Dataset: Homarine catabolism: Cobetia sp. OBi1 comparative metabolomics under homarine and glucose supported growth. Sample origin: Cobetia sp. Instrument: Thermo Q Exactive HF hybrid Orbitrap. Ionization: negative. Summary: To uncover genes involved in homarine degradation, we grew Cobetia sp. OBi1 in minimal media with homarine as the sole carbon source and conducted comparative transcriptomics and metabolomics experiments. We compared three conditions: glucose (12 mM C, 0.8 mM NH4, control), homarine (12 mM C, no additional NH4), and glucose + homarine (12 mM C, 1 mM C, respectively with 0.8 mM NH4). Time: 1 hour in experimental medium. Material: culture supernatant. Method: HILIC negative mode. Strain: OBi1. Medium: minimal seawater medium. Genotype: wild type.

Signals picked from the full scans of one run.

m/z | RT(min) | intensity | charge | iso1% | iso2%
147.067 | 3.38 | 7.9e4 | - | - | -
172.098 | 3.38 | 7.2e4 | - | - | -
111.019 | 3.40 | 8.6e4 | - | - | -
257.240 | 3.40 | 7.0e4 | - | - | -
123.458 | 3.40 | 6.2e4 | - | - | -
82.953 | 3.41 | 3.0e5 | - | - | -
292.892 | 3.41 | 1.0e5 | - | - | -
283.638 | 3.41 | 7.8e4 | - | - | -
129.030 | 3.41 | 4.9e4 | - | - | -
114.935 | 3.43 | 4.4e5 | - | - | -
157.086 | 3.43 | 7.5e4 | - | - | -
156.996 | 3.43 | 6.1e4 | - | - | -
149.060 | 3.43 | 5.1e4 | - | - | -
194.076 | 3.44 | 1.8e5 | - | - | -
299.093 | 3.46 | 8.0e4 | - | - | -
113.023 | 3.46 | 7.6e4 | - | - | -
285.271 | 3.46 | 6.6e4 | - | - | -
209.999 | 3.47 | 9.8e4 | - | - | -
242.013 | 3.49 | 1.1e5 | - | - | -
170.996 | 3.49 | 6.8e4 | - | - | -
168.066 | 3.50 | 1.2e5 | - | - | -
101.023 | 3.52 | 8.5e4 | - | - | -
413.054 | 3.52 | 8.0e4 | - | - | -
72.992 | 3.52 | 7.3e4 | - | - | -
135.035 | 3.52 | 5.5e4 | - | - | -
107.024 | 3.54 | 1.8e5 | - | - | -
87.008 | 3.54 | 1.0e5 | - | - | -
340.204 | 3.54 | 7.1e4 | - | - | -
294.180 | 3.54 | 6.8e4 | - | - | -
241.218 | 3.54 | 6.4e4 | - | - | -
283.630 | 3.54 | 6.0e4 | - | - | -
117.091 | 3.54 | 5.5e4 | - | - | -
157.011 | 3.55 | 8.9e4 | - | - | -
164.002 | 3.55 | 6.5e4 | - | - | -
63.961 | 3.55 | 5.2e4 | - | - | -
168.999 | 3.57 | 6.9e4 | - | - | -
79.956 | 3.57 | 6.3e4 | - | - | -
68.013 | 3.58 | 4.2e5 | - | - | -
66.009 | 3.58 | 3.2e5 | - | - | -
65.997 | 3.58 | 2.2e5 | - | - | -
99.019 | 3.58 | 2.1e5 | - | - | -
122.035 | 3.58 | 2.1e5 | - | - | -
173.083 | 3.58 | 2.1e5 | - | - | -
97.040 | 3.58 | 1.9e5 | - | - | -
146.072 | 3.58 | 1.6e5 | - | - | -
95.975 | 3.58 | 1.3e5 | - | - | -
93.008 | 3.58 | 1.2e5 | - | - | -
135.056 | 3.58 | 1.1e5 | - | - | -
90.009 | 3.58 | 1.1e5 | - | - | -
119.061 | 3.58 | 1.0e5 | - | - | -
125.035 | 3.58 | 9.6e4 | - | - | -
139.050 | 3.58 | 6.9e4 | - | - | -
173.046 | 3.58 | 5.2e4 | - | - | -
136.051 | 3.60 | 4.2e5 | - | - | -
121.051 | 3.60 | 4.1e5 | - | - | -
105.045 | 3.60 | 3.8e5 | - | - | -
123.056 | 3.60 | 3.5e5 | - | - | -
130.040 | 3.60 | 3.4e5 | - | - | -
150.067 | 3.60 | 3.1e5 | - | - | -
134.035 | 3.60 | 2.9e5 | - | - | -
118.040 | 3.60 | 2.7e5 | - | - | -
147.067 | 3.60 | 2.7e5 | - | - | -
124.051 | 3.60 | 2.4e5 | - | - | -
171.067 | 3.60 | 2.4e5 | - | - | -
96.056 | 3.60 | 1.7e5 | - | - | -
256.029 | 3.60 | 1.6e5 | - | - | -
187.061 | 3.60 | 1.5e5 | - | - | -
108.056 | 3.60 | 1.4e5 | - | - | -
198.078 | 3.60 | 1.3e5 | - | - | -
189.078 | 3.60 | 1.3e5 | - | - | -
163.062 | 3.61 | 4.4e5 | - | - | -
111.055 | 3.61 | 4.1e5 | - | - | -
82.029 | 3.61 | 4.0e5 | - | - | -
133.051 | 3.61 | 3.9e5 | - | - | -
148.051 | 3.61 | 3.6e5 | - | - | -
110.035 | 3.61 | 3.5e5 | - | - | -
131.036 | 3.61 | 3.1e5 | - | - | -
95.024 | 3.61 | 3.0e5 | - | - | -
159.067 | 3.61 | 2.9e5 | - | - | -
138.067 | 3.61 | 2.3e5 | - | - | -
162.067 | 3.61 | 2.1e5 | - | - | -
67.029 | 3.61 | 2.0e5 | - | - | -
134.072 | 3.61 | 1.9e5 | - | - | -
135.067 | 3.61 | 1.4e5 | - | - | -
161.083 | 3.61 | 1.4e5 | - | - | -
165.981 | 3.61 | 9.6e4 | - | - | -
146.035 | 3.61 | 9.2e4 | - | - | -
275.048 | 3.61 | 6.5e4 | - | - | -
183.067 | 3.61 | 6.2e4 | - | - | -
114.935 | 3.63 | 3.8e5 | - | - | -
157.086 | 3.63 | 7.7e4 | - | - | -
164.035 | 3.64 | 8.5e4 | - | - | -
61.001 | 3.66 | 2.9e5 | - | - | -
96.984 | 3.66 | 2.2e5 | - | - | -
82.960 | 3.66 | 5.9e4 | - | - | -
99.008 | 3.66 | 5.9e4 | - | - | -
285.271 | 3.66 | 5.9e4 | - | - | -
207.066 | 3.66 | 5.6e4 | - | - | -
114.935 | 3.67 | 3.6e5 | - | - | -
71.013 | 3.67 | 8.4e4 | - | - | -
227.058 | 3.67 | 6.9e4 | - | - | -
61.017 | 3.67 | 6.3e4 | - | - | -
88.003 | 3.69 | 8.0e4 | - | - | -
281.249 | 3.71 | 8.6e4 | - | - | -
61.036 | 3.71 | 7.4e4 | - | - | -
92.024 | 3.72 | 3.9e5 | - | - | -
136.051 | 3.72 | 2.2e5 | - | - | -
137.035 | 3.72 | 7.6e4 | - | - | -
229.993 | 3.72 | 7.0e4 | - | - | -
195.906 | 3.74 | 7.3e4 | - | - | -
257.240 | 3.74 | 5.9e4 | - | - | -
229.018 | 3.75 | 1.7e5 | - | - | -
126.904 | 3.75 | 1.3e5 | - | - | -
194.940 | 3.75 | 1.1e5 | - | - | -
165.078 | 3.75 | 5.3e4 | - | - | -
121.051 | 3.77 | 4.5e5 | - | - | -
105.045 | 3.77 | 4.1e5 | - | - | -
131.036 | 3.77 | 4.0e5 | - | - | -
130.040 | 3.77 | 3.8e5 | - | - | -
145.051 | 3.77 | 3.7e5 | - | - | -
157.051 | 3.77 | 3.5e5 | - | - | -
171.067 | 3.77 | 3.1e5 | - | - | -
118.040 | 3.77 | 3.1e5 | - | - | -
163.062 | 3.77 | 2.7e5 | - | - | -
146.072 | 3.77 | 2.1e5 | - | - | -
227.202 | 3.77 | 2.0e5 | - | - | -
189.078 | 3.77 | 1.5e5 | - | - | -
185.083 | 3.77 | 9.7e4 | - | - | -
188.093 | 3.77 | 9.0e4 | - | - | -
322.070 | 3.77 | 5.8e4 | - | - | -
229.001 | 3.78 | 1.1e5 | - | - | -
208.934 | 3.78 | 9.6e4 | - | - | -
114.029 | 3.78 | 6.5e4 | - | - | -
265.896 | 3.78 | 5.0e4 | - | - | -
227.630 | 3.80 | 7.0e4 | - | - | -
214.018 | 3.81 | 2.9e5 | - | - | -
149.060 | 3.81 | 5.9e4 | - | - | -
125.035 | 3.81 | 5.8e4 | - | - | -
117.928 | 3.83 | 8.6e4 | - | - | -
105.045 | 3.84 | 4.1e5 | - | - | -
121.051 | 3.84 | 3.9e5 | - | - | -
118.040 | 3.84 | 3.8e5 | - | - | -
171.067 | 3.84 | 3.7e5 | - | - | -
157.051 | 3.84 | 3.6e5 | - | - | -
131.035 | 3.84 | 3.1e5 | - | - | -
148.051 | 3.84 | 3.0e5 | - | - | -
147.067 | 3.84 | 2.8e5 | - | - | -
163.062 | 3.84 | 2.6e5 | - | - | -
136.051 | 3.84 | 2.4e5 | - | - | -
159.067 | 3.84 | 2.4e5 | - | - | -
175.062 | 3.84 | 1.9e5 | - | - | -
144.056 | 3.84 | 1.9e5 | - | - | -
177.078 | 3.84 | 1.6e5 | - | - | -
96.056 | 3.84 | 1.5e5 | - | - | -
94.029 | 3.84 | 1.4e5 | - | - | -
135.056 | 3.84 | 9.8e4 | - | - | -
134.072 | 3.84 | 9.4e4 | - | - | -
161.046 | 3.84 | 9.1e4 | - | - | -
116.024 | 3.84 | 8.0e4 | - | - | -
145.051 | 3.86 | 3.8e5 | - | - | -
65.013 | 3.86 | 3.2e5 | - | - | -
92.024 | 3.86 | 3.1e5 | - | - | -
150.067 | 3.86 | 2.1e5 | - | - | -
172.062 | 3.86 | 1.4e5 | - | - | -
149.046 | 3.86 | 1.0e5 | - | - | -
239.096 | 3.86 | 8.9e4 | - | - | -
61.027 | 3.86 | 7.3e4 | - | - | -
253.087 | 3.86 | 7.2e4 | - | - | -
93.017 | 3.87 | 6.5e4 | - | - | -
186.078 | 3.89 | 2.3e5 | - | - | -
313.932 | 3.91 | 2.4e5 | - | - | -
241.218 | 3.91 | 5.7e4 | - | - | -
448.181 | 3.92 | 8.8e4 | - | - | -
272.884 | 3.92 | 7.2e4 | - | - | -
241.073 | 3.92 | 6.1e4 | - | - | -
157.012 | 3.94 | 7.3e4 | - | - | -
269.249 | 3.94 | 6.1e4 | - | - | -
239.096 | 3.95 | 7.4e4 | - | - | -
336.899 | 3.98 | 9.2e4 | - | - | -
211.282 | 4.01 | 8.9e4 | - | - | -
355.188 | 4.03 | 8.5e4 | - | - | -
292.193 | 4.06 | 9.8e4 | - | - | -
139.937 | 4.06 | 7.7e4 | - | - | -
138.019 | 4.10 | 1.7e5 | - | - | -
178.081 | 4.10 | 1.5e5 | - | - | -
154.087 | 4.12 | 1.6e5 | - | - | -
210.059 | 4.13 | 3.0e5 | - | - | -
114.935 | 4.15 | 3.8e5 | - | - | -
118.040 | 4.16 | 4.1e5 | - | - | -
186.078 | 4.16 | 3.5e5 | - | - | -
62.023 | 4.16 | 1.6e5 | - | - | -
110.035 | 4.18 | 4.0e5 | - | - | -
123.056 | 4.18 | 3.5e5 | - | - | -
122.035 | 4.18 | 3.0e5 | - | - | -
65.997 | 4.18 | 2.8e5 | - | - | -
97.040 | 4.18 | 1.5e5 | - | - | -
68.013 | 4.23 | 3.8e5 | - | - | -
111.055 | 4.23 | 3.3e5 | - | - | -
81.045 | 4.23 | 3.1e5 | - | - | -
99.019 | 4.23 | 2.7e5 | - | - | -
